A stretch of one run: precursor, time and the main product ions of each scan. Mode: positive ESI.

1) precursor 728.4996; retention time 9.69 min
strong (>30%): 728.498
weak (<5%): 679.461 622.424 621.416 570.511 563.375 552.500 505.337 448.300 447.295 389.253 331.208 233.176 186.126 175.133 157.124 157.101 117.091

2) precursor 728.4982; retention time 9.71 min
strong (>30%): 728.498
weak (<5%): 679.463 622.427 621.418 564.384 563.376 552.503 506.338 505.337 448.298 447.294 389.253 331.211 313.200 186.125 175.134 157.105 117.091

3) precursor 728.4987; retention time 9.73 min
strong (>30%): 728.498
weak (<5%): 679.464 621.420 564.380 563.376 505.336 448.296 447.293 389.252 331.211 186.125 175.133 157.122 157.104 117.092

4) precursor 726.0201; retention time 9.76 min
strong (>30%): 679.463 621.420 563.378 505.337 447.294 389.253 186.125 175.135 117.091
medium (5-30%): 622.423 564.378 506.338 448.298 331.212 313.199 233.176 157.122 157.104

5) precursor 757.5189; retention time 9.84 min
strong (>30%): 757.520 184.074
weak (<5%): 755.451 679.458 621.425 563.374 505.338 447.298 337.279 233.177 186.128 185.075

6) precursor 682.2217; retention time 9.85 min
strong (>30%): 682.219 624.198 623.203 622.202 522.135 520.133
medium (5-30%): 664.615 649.197 646.632 625.202 546.459 545.455 523.142 521.142 495.155 494.152 365.135 365.112

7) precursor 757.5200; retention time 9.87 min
strong (>30%): 757.519
medium (5-30%): 184.074
weak (<5%): 755.453 737.514 679.463 622.425 621.417 563.380 506.345 505.336 447.296 389.253 331.214 233.175 186.124 175.135 157.120 117.093

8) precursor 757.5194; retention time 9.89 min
strong (>30%): 757.519
medium (5-30%): 184.074
weak (<5%): 755.456 737.504 679.464 622.424 621.417 563.377 505.336 448.296 447.294 389.250 331.210 233.175 186.125 175.133 157.105 117.092

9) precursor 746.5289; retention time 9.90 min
strong (>30%): 737.504 679.463 621.421 563.379 505.336 447.293 389.252 175.134 117.091
medium (5-30%): 564.381 506.340 448.299 331.211 313.199 233.176 186.125 157.121 157.105

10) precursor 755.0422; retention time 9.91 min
strong (>30%): 737.507 679.464 621.420 563.379 505.335 447.293 389.253 186.125 184.075 175.133 117.092
medium (5-30%): 622.427 564.384 506.340 448.300 331.211 233.176 157.103

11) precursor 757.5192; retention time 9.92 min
strong (>30%): 757.519
weak (<5%): 737.501 679.461 622.426 621.418 564.384 563.377 506.341 505.336 447.293 389.252 331.209 186.124 184.074 175.133 157.121 157.103 117.092

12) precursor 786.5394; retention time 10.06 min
strong (>30%): 786.540
medium (5-30%): 184.074
weak (<5%): 783.578 737.498 679.466 622.431 621.423 563.381 505.335 447.293 389.255 313.202 233.177 186.124 185.078 157.120 125.001 117.090

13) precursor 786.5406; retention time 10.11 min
strong (>30%): 786.540
weak (<5%): 737.502 679.464 621.419 564.382 563.378 505.336 448.299 447.293 389.253 331.209 233.176 215.147 186.125 184.075 175.135 157.104 117.092

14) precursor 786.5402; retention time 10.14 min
strong (>30%): 786.540
weak (<5%): 737.503 679.462 622.424 621.421 564.380 563.378 505.336 447.294 389.253 371.241 331.212 186.125 184.074 175.133 157.122 157.106 117.092

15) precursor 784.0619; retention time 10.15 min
strong (>30%): 621.419 563.376 505.336 447.295 184.074
medium (5-30%): 782.470 737.503 679.459 622.422 506.342 448.298 389.253 233.176 186.124 175.134 157.124 157.104 117.091

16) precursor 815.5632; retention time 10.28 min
strong (>30%): 815.561
weak (<5%): 795.539 737.506 680.456 679.462 622.424 621.417 563.380 506.343 505.334 448.297 447.296 389.255 233.172 186.125 175.135 157.107 117.093

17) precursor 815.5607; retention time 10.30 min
strong (>30%): 815.562
weak (<5%): 795.543 737.502 679.462 622.421 621.418 564.382 563.381 506.339 505.334 447.294 389.254 244.168 233.176 186.124 175.135 157.106 117.092

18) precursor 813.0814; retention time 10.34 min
strong (>30%): 795.542 737.505 680.465 679.462 622.418 621.419 564.383 563.377 506.338 505.335 447.294 389.253 233.176 215.148 186.126 175.133 157.103 117.091

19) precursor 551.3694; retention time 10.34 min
strong (>30%): 551.371
weak (<5%): 539.271 505.341 472.372 447.289 389.252 232.114 209.131 209.031 205.158 203.091 177.166 174.073 155.080 145.101 133.101 109.099 95.088

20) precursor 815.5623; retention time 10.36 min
strong (>30%): 815.561
weak (<5%): 795.539 738.506 737.505 680.466 679.462 622.422 621.420 564.382 563.377 505.337 448.297 447.295 389.253 186.125 175.134 157.104 117.092

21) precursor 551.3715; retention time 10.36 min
strong (>30%): 551.373
weak (<5%): 505.339 472.372 447.290 365.147 336.244 313.198 249.064 232.112 207.015 203.091 197.131 185.133 175.071 174.075 159.119 147.125 107.085

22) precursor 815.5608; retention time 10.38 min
strong (>30%): 815.561
weak (<5%): 795.545 737.503 680.469 679.461 621.419 564.377 563.379 505.336 448.299 447.294 389.252 331.213 233.176 186.124 175.134 157.105 117.092

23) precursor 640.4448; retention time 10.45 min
strong (>30%): 640.445
weak (<5%): 637.390

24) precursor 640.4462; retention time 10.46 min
strong (>30%): 640.444
weak (<5%): 637.430 203.053

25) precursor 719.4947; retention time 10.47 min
strong (>30%): 719.492
medium (5-30%): 597.494 576.513 575.502
weak (<5%): 669.460 598.492 596.476 595.468 577.517 365.096 337.273 263.238 203.049 183.039 157.125 148.996

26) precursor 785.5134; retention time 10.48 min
strong (>30%): 785.513 184.075
weak (<5%): 783.566 782.575 763.515 763.021 762.516 748.498 659.595 650.413 649.417 645.498 598.494 597.485 533.331 475.290 185.078 87.046

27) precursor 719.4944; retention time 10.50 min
strong (>30%): 719.493
medium (5-30%): 597.486 575.507
weak (<5%): 717.808 717.471 599.498 596.476 595.468 576.510 556.531 538.520 266.285 261.219 203.054 157.124 135.117 121.100 120.970

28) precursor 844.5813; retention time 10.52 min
strong (>30%): 844.582
weak (<5%): 795.543 738.506 737.502 680.469 679.459 621.418 564.378 563.373 505.335 447.292 389.255 233.173 186.125 175.133 157.120 157.107 117.091

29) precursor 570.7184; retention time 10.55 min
strong (>30%): 570.718
weak (<5%): 563.374 506.341 505.336 448.308 447.290 429.284 389.253 380.747 261.137 232.117 211.034 204.089 175.133 174.075 154.058 117.090 109.103

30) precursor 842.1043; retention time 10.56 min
strong (>30%): 795.549 737.500 679.460 622.422 621.418 563.377 505.336 447.296 389.251 244.167 186.125 175.133 157.124 157.104 117.093
medium (5-30%): 738.506 564.379 233.176

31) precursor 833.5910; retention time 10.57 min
strong (>30%): 795.547 737.503 679.462 621.420 563.379 505.336 447.293 389.252 233.176 186.125 175.133 157.105 117.091
medium (5-30%): 680.467 622.421 506.338 331.212 157.120

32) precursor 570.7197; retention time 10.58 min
strong (>30%): 570.718
weak (<5%): 563.377 545.362 505.329 447.295 429.289 389.249 371.243 313.198 247.049 203.096 175.074 174.070 157.106 117.094

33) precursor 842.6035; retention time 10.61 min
strong (>30%): 795.544 737.501 680.468 679.458 622.424 621.422 564.386 563.375 505.334 447.293 389.251 331.210 233.172 186.125 175.132 157.104 117.091
medium (5-30%): 738.497

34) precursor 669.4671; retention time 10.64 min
strong (>30%): 669.466
medium (5-30%): 667.408
weak (<5%): 652.621 634.610 389.256 365.101 300.291 282.280

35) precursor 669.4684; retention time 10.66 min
strong (>30%): 669.466
medium (5-30%): 667.399
weak (<5%): 653.626 652.618 365.102 300.292 282.279 173.155 115.114

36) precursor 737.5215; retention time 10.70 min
strong (>30%): 600.508 599.504
medium (5-30%): 598.491 597.487 337.276 306.280 263.240 157.124
weak (<5%): 735.451 698.486 601.515 304.266 215.163 164.011 163.146 123.117 99.080 95.087

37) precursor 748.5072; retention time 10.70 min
strong (>30%): 748.514
medium (5-30%): 746.488 745.480 620.484 619.469 597.490 148.998
weak (<5%): 745.406 698.994 698.489 621.488 195.005 167.010

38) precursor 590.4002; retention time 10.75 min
strong (>30%): 590.398
weak (<5%): 587.563 587.531 563.379 559.021 505.340 496.324 448.302 447.296 409.274 389.253 365.107 351.232 310.312 249.065 175.069 174.072 99.084

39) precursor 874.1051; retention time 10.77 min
strong (>30%): 874.105
medium (5-30%): 870.563
weak (<5%): 872.587 871.564 795.547 737.503 679.460 621.417 594.277 593.273 575.504 563.377 505.333 447.296 389.250 186.124 117.093 99.080

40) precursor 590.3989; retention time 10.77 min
strong (>30%): 590.400
weak (<5%): 588.732 587.552 563.377 505.333 496.324 487.327 448.296 447.295 389.258 380.254 371.242 365.102 313.265 204.093 203.093 175.073 117.091

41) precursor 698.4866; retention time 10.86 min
strong (>30%): 698.487
weak (<5%): 599.500 576.506 575.494 572.484 571.469 365.109 337.273 173.155 149.135

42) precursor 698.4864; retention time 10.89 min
strong (>30%): 698.487
weak (<5%): 599.504 575.506 574.494 573.493 572.476 571.471 365.108 263.236 173.155 161.133 135.114 81.032

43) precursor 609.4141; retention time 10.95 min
strong (>30%): 609.411
weak (<5%): 607.523 563.380 505.353 467.312 447.298 409.254 389.254 380.242 365.110 331.212 204.089 203.054

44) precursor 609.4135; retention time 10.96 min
strong (>30%): 609.412
weak (<5%): 607.532 563.383 496.330 467.304 447.293 438.286 409.266 389.255 380.247 371.247 351.231 249.066 203.056 117.091 87.044

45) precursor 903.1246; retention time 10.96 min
strong (>30%): 903.124
weak (<5%): 901.614 900.654 823.071 795.544 737.495 680.462 679.463 621.422 601.518 563.377 505.331 447.292 389.251 305.983 157.125 157.104 117.093

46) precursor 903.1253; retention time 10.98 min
strong (>30%): 903.125
weak (<5%): 901.605 853.578 795.543 737.504 736.487 680.463 679.459 621.420 563.379 505.334 447.296 389.252 305.981 186.127 175.136 157.120 117.091

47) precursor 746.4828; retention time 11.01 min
strong (>30%): 746.483 619.469 597.488 148.998
medium (5-30%): 621.484 620.474 602.512 598.492 467.253 465.237 167.009
weak (<5%): 637.484 601.512 600.508 599.500 150.001 135.117 121.101

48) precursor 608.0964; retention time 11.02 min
strong (>30%): 563.381 505.332 496.832 496.334 467.800 467.313 447.292 439.291 389.255 380.238 365.107 331.206 327.336 310.317 282.320 117.093

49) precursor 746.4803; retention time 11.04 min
strong (>30%): 746.483 619.469 148.998
medium (5-30%): 621.482 620.473 598.491 597.487 467.248 465.236 167.008
weak (<5%): 637.483 602.516 601.513 600.502 599.497 483.253 161.133 135.116

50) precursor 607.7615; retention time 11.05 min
strong (>30%): 563.366 505.347 467.309 447.294 438.791 438.289 409.270 310.312 261.135 232.119 186.123 176.135 117.091 99.081

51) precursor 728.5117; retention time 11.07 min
strong (>30%): 728.512
medium (5-30%): 727.006 726.514 601.511 599.496 598.489 184.075 173.154
weak (<5%): 725.527 600.498 597.486 263.229 262.225 231.200 201.057 115.112 107.088 91.053

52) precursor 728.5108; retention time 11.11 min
strong (>30%): 728.513
medium (5-30%): 599.500 598.499 184.073
weak (<5%): 725.501 725.422 603.527 601.515 600.500 597.486 401.354 384.330 365.108 265.247 263.233 183.047 173.154 147.115

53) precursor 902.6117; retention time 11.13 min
strong (>30%): 902.605
medium (5-30%): 707.452 305.982
weak (<5%): 900.134 899.624 852.089 765.497 737.489 649.411 591.365 534.332 533.328 475.285 417.245 287.186 258.165 175.133 99.079

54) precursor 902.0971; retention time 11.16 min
strong (>30%): 902.098
medium (5-30%): 305.983
weak (<5%): 899.122 881.606 879.094 852.092 851.600 765.509 736.480 649.417 601.521 592.373 591.367 533.326 475.288 417.252 200.123 87.043

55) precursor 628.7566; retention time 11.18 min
strong (>30%): 628.759
weak (<5%): 626.312 621.417 585.536 563.376 505.338 447.294 389.252 365.104 175.135

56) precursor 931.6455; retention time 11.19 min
strong (>30%): 931.643
weak (<5%): 929.917 852.567 852.098 851.582 795.538 767.466 762.503 737.507 679.464 622.425 621.409 563.375 365.105 291.218 175.129 164.011 157.105

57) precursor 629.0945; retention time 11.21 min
strong (>30%): 629.094
weak (<5%): 626.314 622.424 621.416 563.383 505.339 468.305 447.292 438.290 429.295 409.266 389.253 380.244 351.219 175.129 117.091 81.031

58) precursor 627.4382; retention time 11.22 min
strong (>30%): 624.035
medium (5-30%): 625.301 625.039 624.379 623.027 621.417 563.375 542.017 505.337 496.333 447.293 438.292 409.772 175.135 117.092
weak (<5%): 540.007 331.211 313.199

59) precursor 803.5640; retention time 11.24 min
strong (>30%): 803.561 756.529 638.488 637.479
medium (5-30%): 801.481 800.481 799.471 757.527 757.034 744.457 743.461 620.472 619.466 597.487 523.322 521.312 146.982 87.046

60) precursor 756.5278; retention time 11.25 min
strong (>30%): 756.530
weak (<5%): 754.560 754.023 753.438 599.498 231.196 184.074 173.154 115.111

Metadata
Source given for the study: food metagenome
Acquired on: maXis
Material: Strawberries_raw
Dataset: Qemistree Food data set with inputs
Tags: food, metabolome, Global FoodOmics
Repository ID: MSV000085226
